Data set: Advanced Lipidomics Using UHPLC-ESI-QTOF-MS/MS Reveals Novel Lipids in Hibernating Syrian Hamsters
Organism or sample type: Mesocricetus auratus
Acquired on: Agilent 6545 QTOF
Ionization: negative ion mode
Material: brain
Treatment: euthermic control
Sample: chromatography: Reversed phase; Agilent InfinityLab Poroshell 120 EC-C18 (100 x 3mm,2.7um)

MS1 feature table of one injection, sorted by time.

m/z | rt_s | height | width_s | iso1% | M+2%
1531.980 | 766 | 1.2e3 | 4 | 98 | -
852.690 | 766 | 9.9e2 | 4 | - | -
1557.993 | 766 | 9.7e2 | 4 | - | -
1454.010 | 767 | 3.7e3 | 3 | 98 | 50
774.672 | 767 | 1.7e3 | 4 | - | -
801.693 | 767 | 1.6e3 | 4 | 47 | -
771.682 | 767 | 1.1e3 | 7 | 74 | -
744.661 | 767 | 9.6e2 | 4 | - | -
768.707 | 767 | 4.5e3 | 5 | 61 | 16
694.670 | 767 | 3.4e3 | 4 | 44 | -
1475.991 | 767 | 2.6e3 | 3 | 89 | -
1010.815 | 767 | 2.4e3 | 3 | 60 | -
450.330 | 767 | 2.3e3 | 232 | - | -
822.688 | 767 | 1.2e3 | 16 | - | -
736.682 | 768 | 2.5e3 | 5 | 66 | -
353.202 | 768 | 1.3e3 | 85 | - | -
455.277 | 768 | 3.1e3 | 101 | - | -
890.702 | 768 | 2.7e3 | 4 | 58 | 18
934.786 | 769 | 1.1e3 | 2 | 67 | -
483.306 | 769 | 1.0e3 | 21 | - | -
1044.834 | 769 | 9.8e2 | 5 | 96 | -
733.634 | 770 | 1.4e3 | 5 | 64 | -
471.280 | 770 | 1.1e3 | 51 | - | -
707.618 | 771 | 1.5e3 | 5 | 55 | -
753.566 | 772 | 1.8e3 | 83 | - | -
1060.874 | 772 | 1.3e3 | 7 | 71 | 35
1034.859 | 773 | 1.5e3 | 10 | 74 | -
482.298 | 773 | 1.7e3 | 23 | - | -
509.019 | 773 | 1.1e3 | 39 | 65 | -
1074.881 | 773 | 9.6e2 | 4 | 92 | -
1048.866 | 774 | 2.3e3 | 4 | 77 | 27
725.631 | 774 | 1.2e3 | 6 | - | -
312.298 | 774 | 1.1e3 | 129 | - | -
808.739 | 775 | 1.9e3 | 4 | 52 | -
751.644 | 775 | 1.4e3 | 5 | 64 | -
1022.849 | 775 | 1.9e3 | 4 | 59 | -
835.702 | 775 | 1.3e3 | 17 | - | -
457.275 | 776 | 1.6e3 | 81 | - | -
753.713 | 776 | 9.2e2 | 4 | - | -
738.697 | 776 | 7.7e3 | 4 | 41 | 14
1020.835 | 776 | 2.5e3 | 4 | 73 | -
994.819 | 777 | 4.4e3 | 4 | 62 | 29
758.677 | 777 | 2.1e3 | 4 | 42 | 38
741.672 | 777 | 1.5e3 | 6 | 49 | -
836.702 | 777 | 1.3e3 | 10 | 54 | -
785.698 | 777 | 2.2e3 | 5 | 51 | -
722.700 | 777 | 1.2e3 | 5 | 58 | -
750.697 | 777 | 1.0e3 | 6 | - | -
708.686 | 778 | 1.1e3 | 6 | - | -
1430.008 | 778 | 9.2e2 | 4 | 82 | -
294.179 | 778 | 1.4e3 | 63 | - | -
1560.009 | 778 | 9.4e2 | 4 | 94 | -
1478.007 | 779 | 2.8e3 | 4 | 78 | 41
1456.025 | 779 | 4.2e3 | 4 | 96 | 44
876.811 | 780 | 1.2e3 | 5 | 64 | -
860.769 | 780 | 1.2e3 | 3 | 61 | -
779.591 | 781 | 6.5e3 | 83 | - | -
747.650 | 781 | 2.9e3 | 5 | 45 | -
721.634 | 781 | 3.9e3 | 5 | 49 | 18
482.314 | 781 | 1.7e3 | 4 | - | -
470.300 | 784 | 1.1e3 | 14 | - | -
739.645 | 785 | 1.7e3 | 5 | 50 | -
521.529 | 785 | 4.3e3 | 6 | 52 | -
765.660 | 785 | 2.3e3 | 5 | 63 | -
729.674 | 786 | 9.6e2 | 6 | - | -
280.977 | 786 | 1.2e3 | 9 | - | -
752.713 | 787 | 3.8e3 | 5 | 52 | 17
799.714 | 787 | 1.2e3 | 7 | 46 | -
796.739 | 787 | 3.9e3 | 6 | 61 | 19
755.689 | 787 | 9.6e2 | 6 | - | -
764.712 | 788 | 1.8e3 | 5 | 56 | -
446.964 | 788 | 9.7e2 | 20 | - | -
1088.906 | 789 | 2.9e3 | 6 | 70 | 35
1062.891 | 791 | 2.2e3 | 11 | - | -
1076.899 | 791 | 9.0e2 | 4 | - | -
482.298 | 792 | 1.4e3 | 5 | - | -
345.014 | 793 | 3.1e3 | 332 | - | -
877.797 | 793 | 1.7e3 | 5 | 71 | -
1063.893 | 793 | 1.7e3 | 10 | - | -
1022.852 | 794 | 1.8e3 | 4 | 57 | -
861.675 | 795 | 3.4e3 | 3 | 75 | 37
101.060 | 795 | 1.0e3 | 66 | - | -
766.728 | 798 | 6.3e3 | 6 | 56 | 16
769.703 | 798 | 1.3e3 | 5 | 47 | -
813.729 | 798 | 1.3e3 | 9 | 56 | -
786.708 | 798 | 9.3e2 | 9 | 63 | 43
810.754 | 799 | 6.3e3 | 5 | 58 | 15
535.545 | 799 | 4.2e3 | 6 | 36 | -
862.786 | 799 | 1.6e3 | 4 | 56 | -
785.665 | 799 | 1.4e3 | 5 | - | -
338.238 | 799 | 9.0e2 | 68 | - | -
888.801 | 800 | 2.4e3 | 5 | 61 | -
778.728 | 800 | 1.2e3 | 6 | 56 | -
1064.908 | 801 | 1.4e3 | 6 | 77 | -
904.844 | 802 | 2.0e3 | 6 | - | -
501.241 | 804 | 1.2e3 | 150 | - | -
996.010 | 805 | 6.7e3 | 348 | - | -
427.017 | 805 | 2.9e3 | 325 | - | -
892.833 | 806 | 1.1e3 | 7 | - | -
552.029 | 807 | 9.2e2 | 54 | - | -
